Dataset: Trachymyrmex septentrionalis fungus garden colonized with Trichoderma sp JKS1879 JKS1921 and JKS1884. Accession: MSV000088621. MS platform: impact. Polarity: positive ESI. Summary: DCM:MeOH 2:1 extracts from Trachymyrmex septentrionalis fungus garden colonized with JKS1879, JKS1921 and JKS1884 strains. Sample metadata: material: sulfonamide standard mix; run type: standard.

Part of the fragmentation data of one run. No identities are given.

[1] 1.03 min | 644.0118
main peaks [25-100%]: m/z 602.0288, 644.0090
other peaks [0-25%]: m/z 125.9969, 202.9871, 306.1185, 322.2707, 380.8879, 390.1951, 415.9846, 455.9855, 502.0206, 517.9996, 538.0115, 582.0031, 603.0228, 619.9651, 639.9653

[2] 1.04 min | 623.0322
main peaks [25-100%]: m/z 477.9895, 540.0051, 558.0157, 623.0304
other peaks [0-25%]: m/z 287.9471, 289.9430, 331.9530, 351.9588, 353.9540, 393.9701, 413.9751, 415.9706, 455.9862, 457.9823, 475.9928, 478.9864, 541.0081

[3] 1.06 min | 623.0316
main peaks [25-100%]: m/z 477.9892, 540.0060, 558.0177, 623.0327
other peaks [0-25%]: m/z 287.9474, 289.9433, 331.9534, 351.9585, 373.9637, 393.9707, 395.9673, 413.9773, 415.9726, 455.9878, 457.9839, 475.9940, 478.9886, 541.0103

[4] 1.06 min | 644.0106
main peaks [25-100%]: m/z 602.0194, 644.0145
other peaks [0-25%]: m/z 123.9984, 164.0759, 184.9726, 217.0616, 228.9780, 247.9482, 326.9805, 359.9465, 413.9718, 435.9809, 461.9904, 517.9965, 586.7738, 617.9652, 637.9669, 641.0447

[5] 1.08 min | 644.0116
main peaks [25-100%]: m/z 602.0222, 644.0128
other peaks [0-25%]: m/z 125.9939, 248.9737, 306.9011, 393.0114, 414.9384, 418.9962, 455.9830, 517.9905, 540.0314, 582.0187, 603.0161, 603.0563, 619.9866, 622.0270, 622.5605, 633.5009

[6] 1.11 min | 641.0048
main peaks [25-100%]: m/z 540.0061, 601.9719, 602.0232
other peaks [0-25%]: m/z 132.9905, 204.9792, 288.9308, 306.9450, 331.9607, 336.2194, 468.0442, 517.3212, 519.1486, 538.0143, 541.8016, 576.8953, 603.0266, 641.0027

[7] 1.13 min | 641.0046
main peaks [25-100%]: m/z 602.0197, 603.0166
other peaks [0-25%]: m/z 103.0088, 258.8210, 290.9412, 301.1465, 379.1436, 381.8811, 392.0627, 455.9924, 463.8254, 502.1640, 518.0013, 541.0082, 542.0104, 582.0044, 637.9722

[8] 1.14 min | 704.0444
main peaks [25-100%]: m/z 602.0264, 644.0074
other peaks [0-25%]: m/z 228.0488, 289.9427, 344.9533, 393.9783, 436.9094, 452.8703, 477.9948, 539.0071, 581.9488, 582.0258, 583.0508, 603.0215, 622.0226, 643.9267, 645.0085, 685.9772

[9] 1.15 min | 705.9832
main peaks [25-100%]: m/z 602.0271, 644.0128, 705.9769
other peaks [0-25%]: m/z 113.0570, 123.9987, 336.0496, 458.8369, 486.9500, 563.0605, 582.0195, 603.0292, 622.0263, 624.6378, 643.9440, 645.0117, 685.9648

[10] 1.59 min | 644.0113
main peaks [25-100%]: m/z 602.0185, 644.0144
other peaks [0-25%]: m/z 173.9708, 250.9174, 260.0940, 332.9870, 356.8510, 393.9698, 405.0079, 411.9894, 415.9543, 517.9856, 541.9886, 562.0066, 563.0604, 601.9185, 603.0303, 604.0330

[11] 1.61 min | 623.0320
main peaks [25-100%]: m/z 477.9894, 540.0058, 558.0162, 623.0317
other peaks [0-25%]: m/z 289.9431, 290.9262, 331.9535, 351.9584, 353.9554, 393.9706, 395.9668, 413.9776, 415.9717, 455.9868, 457.9809, 475.9932, 478.9897, 541.0078

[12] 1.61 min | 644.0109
main peaks [25-100%]: m/z 602.0213, 644.0115
other peaks [0-25%]: m/z 213.9319, 245.9422, 265.0397, 269.0639, 322.0762, 393.9663, 394.9687, 401.0253, 457.9816, 478.0007, 518.0068, 520.0021, 582.0164, 603.0313, 617.9785, 637.9680

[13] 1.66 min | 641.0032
main peaks [25-100%]: m/z 602.0233
other peaks [0-25%]: m/z 263.9150, 327.1315, 419.2279, 455.8392, 486.8627, 538.0071, 540.0143, 542.0162, 581.9485, 582.0093, 603.0203, 637.9663, 640.9941

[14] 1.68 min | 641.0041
main peaks [25-100%]: m/z 602.0228
other peaks [0-25%]: m/z 188.0166, 189.0502, 271.9250, 339.0049, 417.3038, 459.8684, 474.8175, 540.0217, 578.9614, 582.0250, 592.8315, 601.9058, 603.0250, 609.8709, 619.9561, 637.9779, 641.0097

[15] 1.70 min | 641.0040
main peaks [25-100%]: m/z 602.0217
other peaks [0-25%]: m/z 103.0094, 249.9859, 291.1831, 311.0687, 346.2685, 483.8162, 538.0190, 540.0042, 582.0153, 601.9695, 603.0283, 604.0234, 637.9814

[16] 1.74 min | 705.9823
main peaks [25-100%]: m/z 602.0283, 644.0042
other peaks [0-25%]: m/z 168.0057, 228.9733, 254.2576, 412.0122, 582.0129, 595.9210, 603.0156, 603.0416, 612.9724, 622.0284, 645.0154, 657.9789, 660.0010, 677.9996, 685.9777, 705.9883

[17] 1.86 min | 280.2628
main peaks [25-100%]: m/z 149.0239, 280.2644
other peaks [0-25%]: m/z 95.0562, 97.0697, 98.0607, 105.0746, 121.0461, 122.1096, 128.0670, 150.0132, 191.0087, 196.9229, 196.9823, 201.0644, 214.9043, 218.9252, 232.2110, 276.1528

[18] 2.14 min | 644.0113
main peaks [25-100%]: m/z 602.0193, 644.0111
other peaks [0-25%]: m/z 285.9141, 288.9438, 414.9588, 419.9799, 455.9807, 461.0093, 496.9710, 501.0743, 502.0760, 510.1767, 518.0125, 577.9516, 582.0118, 601.9193, 603.0323, 641.5201

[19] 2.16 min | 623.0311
main peaks [25-100%]: m/z 477.9887, 540.0060, 558.0165, 623.0319
other peaks [0-25%]: m/z 289.9430, 329.9572, 331.9540, 351.9585, 353.9536, 393.9701, 413.9771, 415.9716, 455.9864, 457.9830, 475.9919, 478.9871, 541.0080, 559.0220

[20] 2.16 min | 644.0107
main peaks [25-100%]: m/z 602.0258, 644.0089
other peaks [0-25%]: m/z 125.9991, 275.1218, 288.9341, 309.9513, 346.2273, 351.9713, 368.8878, 476.0143, 562.0095, 582.0031, 597.9529, 601.9517, 603.0262, 604.0049, 639.9786, 641.0009

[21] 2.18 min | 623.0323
main peaks [25-100%]: m/z 477.9883, 540.0059, 558.0162, 623.0311
other peaks [0-25%]: m/z 287.9464, 289.9431, 331.9527, 333.9484, 351.9605, 353.9536, 393.9696, 413.9758, 415.9724, 455.9872, 457.9822, 475.9937, 541.0081, 559.0190

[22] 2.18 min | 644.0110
main peaks [25-100%]: m/z 602.0233, 644.0116
other peaks [0-25%]: m/z 166.0028, 188.0009, 272.8972, 334.9814, 351.0881, 360.0257, 434.9496, 435.9955, 444.9932, 540.0111, 582.0185, 597.9609, 603.0167, 622.0133, 637.9572, 639.9727

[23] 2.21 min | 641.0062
main peaks [25-100%]: m/z 602.0177
other peaks [0-25%]: m/z 112.0545, 280.9323, 304.9987, 308.9977, 321.0512, 383.2592, 517.9996, 540.0012, 581.9296, 582.0257, 601.9476, 603.0335, 621.9872, 637.9632

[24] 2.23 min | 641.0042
main peaks [25-100%]: m/z 602.0236
other peaks [0-25%]: m/z 352.0244, 357.2318, 362.9488, 379.0019, 414.9888, 455.9993, 461.8900, 477.9873, 481.0093, 518.9982, 540.0125, 562.0005, 582.0066, 595.4586, 603.0264, 620.9956, 635.4841

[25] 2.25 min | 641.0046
main peaks [25-100%]: m/z 602.0250
other peaks [0-25%]: m/z 108.0048, 123.9964, 181.0355, 191.0207, 290.0024, 290.9290, 355.2087, 483.0648, 538.0095, 541.6932, 551.0125, 596.6713, 603.0114, 641.0083

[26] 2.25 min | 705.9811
main peaks [25-100%]: m/z 602.0170, 644.0156, 705.9804
other peaks [0-25%]: m/z 129.9627, 291.2309, 449.0128, 475.1382, 508.1063, 540.0148, 558.0250, 603.0094, 622.0264, 645.0085, 685.9799

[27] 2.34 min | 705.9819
main peaks [25-100%]: m/z 602.0125, 644.0096, 705.9828
other peaks [0-25%]: m/z 149.0206, 303.3342, 372.0182, 538.0058, 540.0140, 580.9496, 582.0085, 603.0316, 612.0673, 616.0297, 622.0328, 623.0237, 645.0242, 677.9711, 685.9700

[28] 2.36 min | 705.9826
main peaks [25-100%]: m/z 602.0263, 644.0121, 705.9820
other peaks [0-25%]: m/z 307.0418, 339.0401, 401.9642, 411.0781, 415.9594, 474.7906, 482.8759, 499.9879, 539.2011, 551.9670, 582.0081, 619.9376, 622.0242, 638.9821, 645.0098

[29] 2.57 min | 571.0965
main peaks [25-100%]: m/z 301.0722
other peaks [0-25%]: m/z 226.0246, 293.0127, 294.0159, 302.0750, 303.0717

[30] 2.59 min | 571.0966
main peaks [25-100%]: m/z 301.0716
other peaks [0-25%]: m/z 226.0239, 293.0121, 295.0104, 302.0722, 303.0738

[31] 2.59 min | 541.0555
main peaks [25-100%]: m/z 156.0127, 271.0308
other peaks [0-25%]: m/z 108.0470, 116.0305, 157.0162, 158.0085, 272.0338, 273.0282

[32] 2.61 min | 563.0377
main peaks [25-100%]: m/z 293.0127
other peaks [0-25%]: m/z 156.0116, 271.0312, 290.0103, 294.0161, 295.0116, 311.0203, 345.0011, 363.0105

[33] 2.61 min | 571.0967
main peaks [25-100%]: m/z 301.0732
other peaks [0-25%]: m/z 146.0721, 156.0109, 211.1469, 226.0267, 227.0279, 279.0886, 293.0165, 302.0776, 311.0254, 319.0767, 334.0047, 363.0139, 363.9977, 402.0291, 402.9787, 446.0017, 490.0074

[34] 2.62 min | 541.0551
main peaks [25-100%]: m/z 156.0126, 271.0314
other peaks [0-25%]: m/z 108.0449, 116.0312, 157.0156, 158.0133, 272.0378, 273.0289, 363.0101, 365.3355

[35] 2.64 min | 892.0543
main peaks [25-100%]: m/z 156.0145, 271.0305, 622.0290
other peaks [0-25%]: m/z 108.0476, 116.0353, 157.0141, 268.0084, 273.0289, 299.1626, 415.0131, 477.9723, 502.8912, 534.9978, 540.0096, 600.8654, 623.0247, 706.7134, 808.0182

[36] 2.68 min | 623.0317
main peaks [25-100%]: m/z 477.9896, 540.0059, 558.0172, 623.0323
other peaks [0-25%]: m/z 289.9435, 291.9390, 331.9537, 351.9591, 353.9552, 393.9698, 395.9666, 413.9764, 415.9726, 455.9865, 457.9836, 475.9931, 478.9896, 541.0095

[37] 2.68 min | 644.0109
main peaks [25-100%]: m/z 602.0164, 644.0154
other peaks [0-25%]: m/z 223.0417, 229.1249, 230.9707, 343.0338, 350.1042, 379.0366, 391.8472, 391.9666, 455.9829, 462.1850, 504.9060, 562.0433, 582.0075, 637.9936, 639.9672, 642.0234

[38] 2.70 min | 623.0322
main peaks [25-100%]: m/z 477.9892, 540.0057, 558.0164, 623.0315
other peaks [0-25%]: m/z 289.9425, 290.9286, 331.9535, 351.9584, 353.9559, 373.9634, 393.9701, 413.9764, 415.9715, 455.9874, 457.9822, 475.9947, 478.9879, 541.0085

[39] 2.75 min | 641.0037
main peaks [25-100%]: m/z 602.0229
other peaks [0-25%]: m/z 256.1426, 286.9542, 343.1911, 360.2366, 392.9144, 408.9941, 455.9773, 518.0153, 519.9974, 538.0050, 542.0155, 579.0592, 582.0109, 603.0217, 604.0174, 622.0292, 637.9727

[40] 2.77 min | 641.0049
main peaks [25-100%]: m/z 602.0234
other peaks [0-25%]: m/z 265.1447, 273.8495, 331.9550, 418.8948, 455.9870, 477.9327, 478.0079, 522.0258, 560.1578, 562.0105, 582.0151, 601.9560, 603.0250, 631.0043, 640.9977

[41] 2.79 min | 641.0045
main peaks [25-100%]: m/z 602.0278
other peaks [0-25%]: m/z 147.0774, 150.0668, 168.9968, 301.0824, 389.8216, 397.1579, 434.9549, 519.0098, 519.9875, 539.9946, 553.2006, 582.0253, 602.9655, 603.0244, 637.9895, 641.0021

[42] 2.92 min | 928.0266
main peaks [25-100%]: m/z 307.0028, 308.9985, 376.9987, 624.9906, 626.9898
other peaks [0-25%]: m/z 156.0132, 308.0039, 325.0128, 358.9893, 360.9810, 378.9911, 606.9768, 608.9813, 625.9855, 627.9881, 628.9893, 644.0079, 924.0166

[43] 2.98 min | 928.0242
main peaks [25-100%]: m/z 307.0047, 924.0203
other peaks [0-25%]: m/z 231.9484, 280.9778, 302.1442, 307.1790, 308.0093, 309.0000, 310.2443, 328.9695, 345.2317, 545.9739, 644.0075, 645.0319, 678.2548, 808.9738, 923.0135, 925.0096

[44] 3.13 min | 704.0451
main peaks [25-100%]: m/z 602.0214, 644.0130
other peaks [0-25%]: m/z 173.0817, 204.1088, 215.1010, 273.1102, 282.1773, 303.0581, 391.9757, 411.0144, 492.9179, 535.2385, 583.1769, 603.0194, 622.0625, 645.0158, 659.9941, 685.9745

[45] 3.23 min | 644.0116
main peaks [25-100%]: m/z 602.0213, 644.0145
other peaks [0-25%]: m/z 269.0381, 337.0395, 344.8928, 346.2763, 356.1109, 398.9635, 455.9912, 477.9865, 540.0018, 562.0236, 582.0177, 603.0248, 603.0560, 617.9871, 619.9862, 638.0002

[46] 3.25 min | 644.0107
main peaks [25-100%]: m/z 602.0351, 644.0149
other peaks [0-25%]: m/z 214.0829, 233.1217, 310.9902, 339.9498, 358.9246, 375.1500, 459.9557, 464.9576, 479.9999, 518.0117, 542.0063, 582.0222, 602.0914, 603.0225, 604.0354, 641.0327

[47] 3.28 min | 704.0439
main peaks [25-100%]: m/z 644.0093
other peaks [0-25%]: m/z 140.0392, 165.0223, 174.0979, 241.0818, 330.9917, 344.1664, 451.0003, 539.9907, 579.9794, 582.0209, 602.0134, 602.0386, 603.0128, 622.0186, 643.9333, 645.0208, 685.9785

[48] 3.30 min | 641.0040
main peaks [25-100%]: m/z 602.0213
other peaks [0-25%]: m/z 168.0036, 244.1420, 331.2262, 373.9533, 391.9738, 408.9855, 453.9800, 455.9864, 457.9836, 517.9991, 542.0052, 562.0066, 582.0312, 595.9797, 603.0298, 637.9789, 640.9988

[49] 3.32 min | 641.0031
main peaks [25-100%]: m/z 602.0281
other peaks [0-25%]: m/z 145.9827, 186.9641, 195.1177, 197.1299, 261.9439, 311.9503, 344.1964, 358.0718, 398.9523, 487.2588, 518.0068, 540.0102, 554.3433, 582.0178, 603.0344, 607.5840, 641.0063

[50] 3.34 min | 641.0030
main peaks [25-100%]: m/z 602.0214
other peaks [0-25%]: m/z 201.0285, 204.0544, 332.9568, 340.8216, 357.2158, 362.2303, 438.0215, 467.0871, 510.8707, 530.8932, 539.9993, 542.0164, 551.0028, 560.8610, 582.0266, 603.0326, 603.9998

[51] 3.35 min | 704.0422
main peaks [25-100%]: m/z 602.0219, 644.0076
other peaks [0-25%]: m/z 145.0749, 231.1046, 277.1827, 284.1849, 298.9750, 517.9925, 521.0405, 540.0038, 582.0030, 611.9518, 622.0372, 645.0138, 671.2143, 701.3960, 702.4005

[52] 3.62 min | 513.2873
main peaks [25-100%]: m/z 245.1151
other peaks [0-25%]: m/z 126.0539, 167.1218, 171.1462, 199.1502, 217.1314, 246.1171, 249.1242, 278.1566, 342.1818, 358.2144, 393.2426, 427.2694, 455.2454, 455.2844, 456.2768, 457.2741, 472.2883

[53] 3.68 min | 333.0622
main peaks [25-100%]: m/z 333.0634
other peaks [0-25%]: m/z 137.0583, 154.0622, 156.0763, 183.0686, 185.0751, 210.9225, 218.0237, 224.0499, 227.0580, 230.0492, 241.9092, 251.0087, 254.0282, 265.0251, 273.0823, 331.1979, 331.2297

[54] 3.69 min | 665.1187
main peaks [25-100%]: m/z 355.0444, 385.0465, 622.0266
other peaks [0-25%]: m/z 156.0701, 333.0754, 355.1759, 356.0510, 357.0342, 386.0561, 423.9693, 456.9847, 540.0015, 558.0431, 602.0319, 606.2508, 621.2520, 629.0631, 645.1239

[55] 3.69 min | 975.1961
main peaks [25-100%]: m/z 355.0443
other peaks [0-25%]: m/z 333.0622, 334.0694, 356.0488, 357.0383

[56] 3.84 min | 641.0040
main peaks [25-100%]: m/z 602.0205
other peaks [0-25%]: m/z 124.0011, 183.0348, 221.1396, 225.1961, 308.9401, 353.1232, 361.2010, 418.9922, 421.2762, 442.1227, 461.2821, 475.9919, 478.0164, 517.9933, 603.0284, 618.0769, 641.0114

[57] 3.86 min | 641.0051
main peaks [25-100%]: m/z 602.0187
other peaks [0-25%]: m/z 186.9910, 217.1441, 233.0722, 260.0419, 374.9493, 407.9170, 423.3438, 435.9797, 538.0087, 540.0092, 541.0064, 562.0162, 582.0308, 603.0281, 619.9568, 637.9707, 640.9979

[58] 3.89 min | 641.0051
main peaks [25-100%]: m/z 602.0218
other peaks [0-25%]: m/z 222.9748, 229.1509, 248.9180, 249.1096, 255.0920, 331.2300, 353.9570, 477.9826, 489.9736, 509.2801, 518.0052, 536.9355, 540.0098, 582.0182, 603.0271, 604.0187, 641.0077

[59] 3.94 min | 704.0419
main peaks [25-100%]: m/z 644.0123
other peaks [0-25%]: m/z 129.0620, 190.0841, 216.9459, 271.0512, 310.2382, 383.0463, 412.9281, 429.0031, 435.2019, 539.9988, 554.8115, 584.8235, 594.4465, 602.0260, 603.0214, 645.0126, 645.9888

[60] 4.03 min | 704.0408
main peaks [25-100%]: m/z 644.0181
other peaks [0-25%]: m/z 288.1113, 316.1346, 329.2159, 364.1978, 382.9722, 389.1537, 390.9429, 445.1338, 458.9953, 504.0207, 540.0037, 581.9713, 582.0120, 602.0137, 603.0237, 622.0220, 645.0327

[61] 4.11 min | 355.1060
main peaks [25-100%]: m/z 229.0677, 243.0878, 244.0930, 257.1056, 259.1188, 305.0703
other peaks [0-25%]: m/z 108.0470, 151.0367, 161.0760, 168.0786, 174.1022, 184.0741, 185.0722, 186.0650, 200.0847, 227.0884, 245.0984, 260.1236

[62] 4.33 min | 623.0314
main peaks [25-100%]: m/z 477.9897, 540.0052, 558.0162, 623.0317
other peaks [0-25%]: m/z 289.9420, 331.9533, 351.9610, 353.9549, 393.9699, 395.9644, 413.9755, 415.9724, 455.9863, 457.9824, 475.9934, 478.9870, 541.0078, 559.0171

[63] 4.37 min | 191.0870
main peaks [25-100%]: m/z 189.0725, 191.0863
other peaks [0-25%]: m/z 116.9685, 119.0538, 124.9806, 135.0511, 139.0089, 145.0771, 147.0344, 148.0825, 154.9716, 165.0748, 173.1118, 178.0767

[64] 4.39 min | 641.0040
main peaks [25-100%]: m/z 602.0258, 603.0283
other peaks [0-25%]: m/z 126.0582, 220.0211, 227.1387, 283.0804, 290.9069, 306.1938, 328.9083, 363.0393, 364.0947, 483.0339, 536.2891, 540.0029, 550.6431, 582.0156, 622.0162, 640.9995

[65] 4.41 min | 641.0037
main peaks [25-100%]: m/z 602.0201
other peaks [0-25%]: m/z 154.0552, 282.1208, 301.1438, 332.0611, 351.8765, 518.0004, 519.2999, 538.0386, 540.0094, 562.0196, 582.0292, 603.0278, 622.0333, 631.0095, 641.0038

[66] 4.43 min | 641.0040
main peaks [25-100%]: m/z 602.0243
other peaks [0-25%]: m/z 180.9879, 330.9320, 333.1608, 344.8851, 398.9909, 403.8354, 455.4807, 484.9309, 517.1384, 518.0027, 582.0198, 593.2051, 603.0184, 614.0082, 641.0057

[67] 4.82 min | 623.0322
main peaks [25-100%]: m/z 322.1048, 540.0068, 623.0329
other peaks [0-25%]: m/z 289.9428, 323.1078, 324.1116, 331.9547, 351.9597, 393.9713, 413.9752, 415.9727, 455.9875, 457.9843, 475.9938, 477.9899, 541.0095, 558.0168

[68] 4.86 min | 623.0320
main peaks [25-100%]: m/z 477.9898, 540.0060, 558.0175, 623.0330
other peaks [0-25%]: m/z 289.9429, 290.9282, 291.9383, 331.9524, 351.9592, 353.9572, 393.9703, 413.9767, 415.9728, 455.9887, 457.9831, 475.9925, 478.9905, 541.0093

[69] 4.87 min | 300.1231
main peaks [25-100%]: m/z 268.0982, 269.0994, 286.1064
other peaks [0-25%]: m/z 109.1056, 168.0809, 184.1115, 212.1080, 213.0534, 233.9369, 240.1057, 246.0826, 251.1122, 280.2619, 287.1115

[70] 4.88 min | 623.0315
main peaks [25-100%]: m/z 477.9890, 540.0060, 558.0177, 623.0320
other peaks [0-25%]: m/z 287.9468, 289.9445, 331.9537, 351.9598, 353.9558, 373.9632, 393.9702, 413.9767, 415.9713, 455.9876, 457.9835, 475.9933, 478.9898, 541.0109

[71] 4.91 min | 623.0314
main peaks [25-100%]: m/z 477.9889, 540.0052, 558.0161, 623.0321
other peaks [0-25%]: m/z 289.9433, 291.9382, 331.9536, 351.9604, 353.9563, 393.9693, 413.9767, 415.9724, 455.9866, 457.9836, 475.9924, 478.9893, 541.0093, 559.0173

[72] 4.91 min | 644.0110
main peaks [25-100%]: m/z 602.0217, 644.0148
other peaks [0-25%]: m/z 134.9996, 245.0085, 365.1333, 373.1786, 376.8892, 444.8601, 455.9957, 504.1133, 518.0159, 540.0071, 562.0012, 582.0139, 603.0414, 617.9626, 622.0236, 640.9995

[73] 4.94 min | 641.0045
main peaks [25-100%]: m/z 602.0240
other peaks [0-25%]: m/z 204.0170, 259.0714, 336.2176, 348.2775, 351.9601, 367.1371, 383.8449, 390.8459, 453.1761, 521.9899, 532.0673, 539.2071, 540.0108, 552.8249, 582.0051, 603.0165, 622.0234

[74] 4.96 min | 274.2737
main peaks [25-100%]: m/z 256.2646, 274.2726
other peaks [0-25%]: m/z 102.0939, 106.0853, 107.0685, 116.9998, 122.0901, 123.0660, 135.1146, 161.1011, 187.1438, 201.0203, 203.1019, 222.9955, 231.2534, 232.9717, 252.8904, 266.9401
